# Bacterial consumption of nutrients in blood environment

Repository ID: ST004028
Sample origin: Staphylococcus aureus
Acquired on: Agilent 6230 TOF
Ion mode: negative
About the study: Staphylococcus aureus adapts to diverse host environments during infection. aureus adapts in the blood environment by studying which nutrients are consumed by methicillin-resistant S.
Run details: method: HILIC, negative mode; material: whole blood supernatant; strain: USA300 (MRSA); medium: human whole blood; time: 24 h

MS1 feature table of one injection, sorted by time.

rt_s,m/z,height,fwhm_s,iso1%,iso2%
44,214.002,2.2e4,7,-,-
44,264.889,2.2e4,6,-,-
44,247.039,2.0e4,7,-,-
44,491.279,1.9e4,7,-,-
44,479.282,1.8e4,6,-,-
44,489.267,1.6e4,8,-,-
44,261.008,1.6e4,6,-,-
44,293.178,1.5e4,7,-,-
44,483.204,1.5e4,9,37,-
44,535.285,1.4e4,7,-,-
44,264.927,1.4e4,7,-,-
44,807.082,1.4e4,4,-,-
44,812.040,1.4e4,4,-,-
44,434.087,1.4e4,6,-,-
44,469.228,1.3e4,5,-,-
44,437.978,1.2e4,7,-,-
44,401.014,1.2e4,4,-,-
44,312.837,1.2e4,7,-,-
44,226.016,1.1e4,6,-,-
44,453.227,1.1e4,8,-,-
44,399.194,1.1e4,4,-,-
44,225.058,9.5e3,6,-,-
44,464.999,8.5e3,7,-,-
44,631.993,8.4e3,5,-,-
44,493.283,8.1e3,5,-,-
44,377.198,7.4e3,4,-,-
44,837.039,7.2e3,5,-,-
44,828.016,7.2e3,4,-,-
44,277.008,6.9e3,7,-,-
44,462.091,6.9e3,5,-,-
44,316.721,6.4e3,7,-,-
44,703.394,6.2e3,11,-,-
45,346.972,2.9e4,10,23,-
45,378.031,2.6e4,6,27,-
45,371.185,2.5e4,8,-,-
45,471.241,1.8e4,8,-,-
45,435.015,1.8e4,9,-,-
45,276.000,1.6e4,12,-,-
45,284.989,1.5e4,6,-,-
45,450.095,1.4e4,7,-,-
45,413.198,1.2e4,11,-,-
45,275.167,1.2e4,6,-,-
45,484.082,1.1e4,6,-,-
45,402.021,1.0e4,6,-,-
45,260.022,1.0e4,5,-,-
45,345.974,9.8e3,13,-,-
45,401.200,9.4e3,9,-,-
45,481.292,9.1e3,8,-,-
45,314.724,8.6e3,9,-,-
45,546.196,7.0e3,5,-,-
45,388.248,6.7e3,6,-,-
45,579.170,6.0e3,5,-,-
46,498.005,2.2e4,6,-,-
46,440.011,2.1e4,8,-,-
46,496.009,2.0e4,7,-,-
46,555.156,1.5e4,10,46,-
46,700.281,1.4e4,7,41,-
46,441.013,1.2e4,6,-,-
46,675.198,1.1e4,13,44,-
46,444.072,1.0e4,9,-,-
46,270.746,9.5e3,7,-,-
46,455.996,7.9e3,4,-,-
46,443.018,7.5e3,5,-,-
46,309.039,7.4e3,6,-,-
46,716.280,7.1e3,5,-,-
46,738.254,6.7e3,6,-,-
46,546.309,6.6e3,7,-,-
46,198.813,6.6e3,6,-,-
46,515.149,6.0e3,8,-,-
47,296.685,2.3e4,9,-,-
47,294.686,2.0e4,10,-,-
47,305.068,1.6e4,12,-,-
47,218.788,1.3e4,11,-,-
47,722.265,1.1e4,6,-,-
47,345.717,1.0e4,10,-,-
47,316.040,1.0e4,7,-,-
47,232.008,1.0e4,11,-,-
47,216.791,1.0e4,10,-,-
47,292.689,9.1e3,9,-,-
47,375.604,8.7e3,5,-,-
47,347.714,7.6e3,8,-,-
47,298.683,7.1e3,8,-,-
47,533.162,6.2e3,8,-,-
48,547.182,1.8e4,10,44,-
48,249.960,1.7e4,40,-,-
48,800.244,1.5e4,14,43,-
48,529.257,1.2e4,6,-,-
48,226.761,8.9e3,9,-,-
48,925.291,8.5e3,13,60,-
49,349.998,1.3e4,6,-,-
49,534.250,1.2e4,9,-,-
49,633.322,1.0e4,12,52,-
49,239.983,9.1e3,14,-,-
49,254.734,6.3e3,7,-,-
50,528.262,3.3e4,11,-,-
50,384.066,2.9e4,8,-,-
50,382.067,2.7e4,8,-,-
50,220.770,2.2e4,15,-,-
50,331.653,2.2e4,11,-,-
50,342.027,2.0e4,7,-,-
50,340.021,2.0e4,8,-,-
50,329.656,1.9e4,11,-,-
50,421.080,1.2e4,9,-,-
50,333.651,1.1e4,9,-,-
50,237.053,8.8e3,6,-,-
50,383.144,7.7e3,5,-,-
50,327.659,7.4e3,9,-,-
50,385.064,7.4e3,6,-,-
50,414.077,7.2e3,8,-,-
50,653.302,6.8e3,7,-,-
50,475.285,6.1e3,7,-,-
50,872.538,6.1e3,12,-,-
51,180.893,3.1e4,8,-,-
51,465.303,2.6e4,7,36,-
51,283.708,2.2e4,12,-,-
51,241.910,2.1e4,8,-,-
51,289.701,1.5e4,11,-,-
51,251.058,1.1e4,8,-,-
51,441.090,1.0e4,6,-,-
51,933.615,9.7e3,6,67,-
51,299.770,9.3e3,11,-,-
52,243.909,2.2e4,8,-,-
52,617.444,2.1e4,6,49,-
52,301.767,1.6e4,12,-,-
52,267.849,1.6e4,5,-,-
52,265.851,1.6e4,6,-,-
52,231.932,1.4e4,7,-,-
52,281.923,1.2e4,6,-,-
52,328.917,1.2e4,7,-,-
52,285.922,1.2e4,6,-,-
52,314.852,1.1e4,5,-,-
52,286.047,1.0e4,4,-,-
52,264.740,9.9e3,11,-,-
52,312.847,9.9e3,5,-,-
52,303.884,9.0e3,7,-,-
52,301.886,8.4e3,9,-,-
52,142.924,7.9e3,7,-,-
52,417.070,7.7e3,6,-,-
53,143.911,3.1e4,10,-,-
53,779.403,2.9e4,5,49,96
53,200.959,2.5e4,12,-,-
53,241.978,2.4e4,10,-,-
53,198.961,2.4e4,9,-,-
53,283.921,2.3e4,8,-,-
53,615.446,2.3e4,6,-,-
53,248.739,2.0e4,13,-,-
53,245.753,2.0e4,13,-,-
53,233.931,1.9e4,5,-,-
53,174.903,1.8e4,8,-,-
53,184.822,1.8e4,6,-,-
53,177.900,1.8e4,8,-,-
53,255.877,1.7e4,9,-,-
53,201.997,1.5e4,7,-,-
53,326.919,1.4e4,9,-,-
53,257.872,1.3e4,8,-,-
53,303.763,1.1e4,11,-,-
53,522.318,1.1e4,6,-,-
53,238.983,9.4e3,5,-,-
53,163.895,9.0e3,6,-,-
53,1057.896,6.1e3,5,-,-
54,94.924,1.6e4,9,-,-
54,179.898,1.5e4,8,-,-
54,258.875,1.3e4,8,-,-
54,735.452,1.3e4,7,56,-
54,400.915,6.0e3,6,-,-
55,116.956,1.2e4,8,-,-
56,244.045,3.0e4,7,-,-
56,208.785,3.0e4,13,-,-
56,202.093,2.3e4,6,-,-
57,697.395,2.6e4,4,-,-
58,661.417,2.8e4,6,-,-
58,616.452,2.0e4,7,-,-
58,194.990,1.7e4,9,-,-
59,338.236,2.7e4,4,-,-
60,71.013,1.8e4,9,-,-
61,112.936,1.9e4,10,-,-
62,300.038,3.1e4,10,-,-
62,282.971,2.6e4,10,-,-
62,199.089,1.6e4,5,-,-
63,180.812,2.6e4,8,-,-
63,178.049,1.9e4,4,-,-
63,259.936,1.8e4,25,-,-
64,176.823,3.2e4,14,-,-
64,556.297,3.0e4,10,-,-
64,84.005,2.1e4,4,-,-
64,105.959,1.7e4,20,-,-
64,469.196,1.3e4,5,-,-
65,184.942,3.3e4,5,-,-
65,244.907,3.0e4,6,-,-
65,180.025,2.9e4,4,-,-
65,101.023,2.5e4,7,-,-
65,234.035,2.2e4,6,-,-
65,274.067,1.9e4,6,-,-
65,170.046,1.9e4,5,-,-
65,122.982,1.0e4,7,-,-
66,246.904,2.9e4,6,-,-
66,621.252,1.6e4,4,-,-
66,73.029,1.6e4,5,-,-
66,99.005,1.5e4,6,-,-
66,222.937,1.5e4,6,-,-
